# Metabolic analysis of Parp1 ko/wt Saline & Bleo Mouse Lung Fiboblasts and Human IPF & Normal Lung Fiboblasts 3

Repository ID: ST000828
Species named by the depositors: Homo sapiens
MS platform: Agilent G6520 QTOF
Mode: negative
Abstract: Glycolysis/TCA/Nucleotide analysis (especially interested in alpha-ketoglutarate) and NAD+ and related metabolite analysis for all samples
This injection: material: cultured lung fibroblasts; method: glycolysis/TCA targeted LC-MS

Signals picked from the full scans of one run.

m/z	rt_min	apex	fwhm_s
223.019	4.53	7.1e2	19
459.295	4.55	2.9e3	24
1177.237	4.55	1.6e3	22
199.006	4.55	1.1e3	16
890.577	4.55	1.0e3	22
421.225	4.55	8.2e2	11
999.014	4.55	7.8e2	23
289.205	4.55	7.3e2	4
856.505	4.57	2.0e3	22
481.310	4.57	1.2e3	9
452.275	4.57	7.2e2	46
291.212	4.58	1.5e3	14
365.225	4.58	1.0e3	19
243.065	4.58	9.6e2	20
337.232	4.60	1.9e3	11
881.023	4.60	1.7e3	130
166.029	4.60	1.3e3	46
743.514	4.60	7.5e2	11
436.297	4.62	2.5e3	23
375.221	4.62	1.5e3	25
241.074	4.62	1.4e3	20
603.959	4.62	1.3e3	13
790.540	4.62	8.6e2	10
831.502	4.62	8.1e2	21
838.545	4.62	7.5e2	27
297.250	4.63	2.0e3	11
291.208	4.63	1.5e3	12
809.515	4.63	1.0e3	16
467.302	4.63	1.0e3	14
298.999	4.65	1.0e3	22
1042.035	4.67	1.8e3	16
724.518	4.67	8.3e2	8
313.190	4.67	8.3e2	13
901.552	4.67	7.8e2	14
884.005	4.68	1.0e3	66
959.976	4.70	3.1e3	53
857.972	4.70	3.0e3	45
941.002	4.70	2.5e3	13
261.060	4.70	2.4e3	28
856.979	4.70	1.6e3	156
